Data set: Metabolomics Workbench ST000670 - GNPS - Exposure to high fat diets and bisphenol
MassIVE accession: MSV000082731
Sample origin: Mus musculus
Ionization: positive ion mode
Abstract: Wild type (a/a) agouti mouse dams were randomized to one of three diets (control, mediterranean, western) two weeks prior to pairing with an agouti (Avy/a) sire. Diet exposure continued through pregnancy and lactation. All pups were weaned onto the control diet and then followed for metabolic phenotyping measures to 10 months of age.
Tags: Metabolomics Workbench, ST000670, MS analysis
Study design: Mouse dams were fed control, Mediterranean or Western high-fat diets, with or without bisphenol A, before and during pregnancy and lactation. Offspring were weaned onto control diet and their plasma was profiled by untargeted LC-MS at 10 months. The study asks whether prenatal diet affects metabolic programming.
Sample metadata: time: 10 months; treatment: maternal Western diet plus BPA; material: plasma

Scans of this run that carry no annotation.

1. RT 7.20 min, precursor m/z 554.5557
536.5314:100 265.2724:51 266.2749:28 264.2694:28 518.5224:11 283.2836:6 253.2718:5 282.2809:4 506.5206:4 284.2848:3 534.5253:3 252.2673:3 535.5256:2

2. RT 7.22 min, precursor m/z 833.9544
796.6201:100 184.0732:45 775.5241:14 813.6188:12 812.6185:11 651.5320:11 655.5607:7 814.6251:4 629.5531:2

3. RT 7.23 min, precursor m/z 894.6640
858.5980:100 836.6171:90 894.6677:20 799.5252:18 675.5306:17 184.0726:12 800.6139:5 834.5959:5

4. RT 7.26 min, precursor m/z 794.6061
794.5989:100 653.5518:45 184.0737:16 785.6526:4

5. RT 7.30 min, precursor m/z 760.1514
184.0733:100 579.5349:43 185.0756:4

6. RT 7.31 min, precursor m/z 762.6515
184.0731:100 760.1602:14 125.0001:6 184.9600:6 185.0670:6 510.3555:4 185.1670:3 184.8643:3 760.5847:3 86.0976:3 184.8507:3 492.3438:2

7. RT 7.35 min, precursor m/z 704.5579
337.2745:100 563.5368:87 599.5040:87 704.5605:70 617.5138:65 634.5410:57 339.2906:6 335.2578:6 263.2360:4 184.0735:4 525.4681:3 363.2926:3 543.4825:2 605.3075:2

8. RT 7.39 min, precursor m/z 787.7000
184.0734:100 185.0757:12 786.0884:4 124.9996:3 785.1000:2 186.0774:2

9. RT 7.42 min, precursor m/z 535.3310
149.0230:100 535.3334:52 391.2888:21 167.0345:14 279.1586:6 479.2639:3 209.0772:3 441.2938:2 145.0144:2

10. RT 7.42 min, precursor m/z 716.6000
716.5967:100 184.0729:44 535.3362:40 391.2859:7 149.0244:5 235.0515:4 535.4354:3 506.3637:2 479.2746:2 441.2910:2 147.1169:2 339.2901:2 291.1185:2 209.0815:1 339.2206:1 575.4949:1 124.9986:1 167.0312:1 441.3065:1

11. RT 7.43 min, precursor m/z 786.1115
184.0737:100 772.6221:24 185.0756:4 784.0991:2

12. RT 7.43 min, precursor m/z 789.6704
184.0737:100 185.0763:28 787.0937:16 786.6055:7 125.0001:5 184.9610:5 525.3755:3 86.0977:2 184.8517:2

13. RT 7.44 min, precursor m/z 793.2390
184.0737:100 789.6187:93 185.0764:23 125.0003:4 525.3680:2

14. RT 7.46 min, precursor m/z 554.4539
369.3538:100 554.4611:19 161.1297:11 147.1194:8 151.0733:7 233.2303:6 95.0880:4 135.1219:3 369.3774:3 257.2224:2 135.1111:2

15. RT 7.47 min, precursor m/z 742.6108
589.5552:100 742.6100:66 730.5749:54 184.0724:24

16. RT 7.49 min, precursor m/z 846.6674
788.6180:100 814.6322:59 184.0734:38 846.6661:28

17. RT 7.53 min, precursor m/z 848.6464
848.6529:100 817.6395:30 184.0728:19 790.6201:12 789.6213:2 185.0758:1 836.6132:1 816.6377:1

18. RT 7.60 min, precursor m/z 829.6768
799.6682:100 184.0731:41 829.6781:37

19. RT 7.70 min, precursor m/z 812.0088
184.0736:100 780.5893:48 639.5722:17 389.3056:14 185.0768:6 392.2930:5 752.5257:4 628.5359:3 125.0002:2

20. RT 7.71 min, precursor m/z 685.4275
685.4352:100 429.3717:51 165.0912:15 429.2381:4 205.1236:2 177.0921:2 339.3001:2 163.1189:2 191.1043:2 219.1429:2 215.1404:1 149.0933:1 401.3562:1 203.1060:1 201.1268:1 175.1070:1

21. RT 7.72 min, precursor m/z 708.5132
708.5095:100 663.4495:64 686.4362:39 685.4361:38 686.5734:30 607.3904:28 551.3245:18 669.5470:17 651.5295:12 495.2656:12 337.2731:11 389.3039:9 429.3714:7 439.2035:5 339.2910:4 387.2915:4 684.2642:4 567.5645:3 650.5077:2 685.5607:2 683.2257:2 313.2500:2 201.1640:2 315.2678:2 161.1339:1 667.2364:1 383.1397:1

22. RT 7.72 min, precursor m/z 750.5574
721.5065:100 750.5574:61 663.4550:11 708.5100:10 88.1120:7 580.5402:5 607.3916:4 184.0736:4 686.4438:4 685.4346:3 495.2654:3 669.5447:2 721.5991:2

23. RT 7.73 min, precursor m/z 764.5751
750.5581:100 756.5969:94 721.5061:76 756.5543:68 184.0723:62 615.5693:60 750.6282:31 663.4566:11 185.0746:11 579.5292:11 102.1270:10 708.5186:8 551.3245:8 623.5822:6 607.3894:6 609.5615:4 186.0776:4 685.4332:4 756.6774:4 750.4990:4 697.4780:3 758.5544:3 369.3427:3 708.4973:3 669.5471:3 613.6025:3 615.6116:2 580.5366:2 332.2956:2 721.6150:2 686.4237:2 667.2245:2

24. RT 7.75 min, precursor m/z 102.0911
60.0474:100 102.0930:60 60.0838:31 84.0839:2 53.0056:2

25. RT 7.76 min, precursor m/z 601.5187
601.5165:100 413.2646:35 149.0255:30 391.2838:29 167.0347:15 279.1565:13 384.3188:7 439.3813:7 339.2257:5 413.2955:3 412.3613:3 149.1295:3 149.0459:2 135.1155:2 301.1347:2 245.2319:2 191.0713:2 264.2692:1 209.0788:1

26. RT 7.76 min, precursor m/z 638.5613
601.5176:100 603.5252:100 638.5620:75 338.2773:40 339.2833:36 340.2915:30 621.5383:26 341.2964:24 413.2668:22 337.2732:16 391.2820:7 602.5322:6 263.2416:5 282.2896:5 245.2253:4 601.4320:4 620.5994:4 412.3542:4 509.1808:3 121.1065:3 610.2574:3 384.3224:3 265.2464:3 545.5273:3 311.2949:2 149.1330:2

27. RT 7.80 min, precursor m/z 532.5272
151.0960:100 532.5291:95 515.4108:90 143.0162:47 329.2178:36 333.3065:13 347.2215:10 89.0609:10 133.0859:7 115.0240:6 161.0264:4 55.0194:3

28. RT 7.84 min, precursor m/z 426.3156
426.3101:100 216.9797:81 258.0422:42 337.2037:30 409.2842:24 264.2724:20 184.0751:18 180.9563:18 154.9429:18 203.1305:17 175.1336:15 118.9203:13 162.9469:10 264.2583:9 198.9700:8 374.3779:6 159.1105:4

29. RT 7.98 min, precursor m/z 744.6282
744.6252:100 577.5187:71 339.2882:40 313.2747:31 184.0729:27 612.5563:19 595.5300:4 603.5689:2

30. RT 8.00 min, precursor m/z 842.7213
832.6620:100 184.0731:54 832.5867:18 825.6581:7 784.5830:3 773.5076:3 649.5150:3 766.6520:2
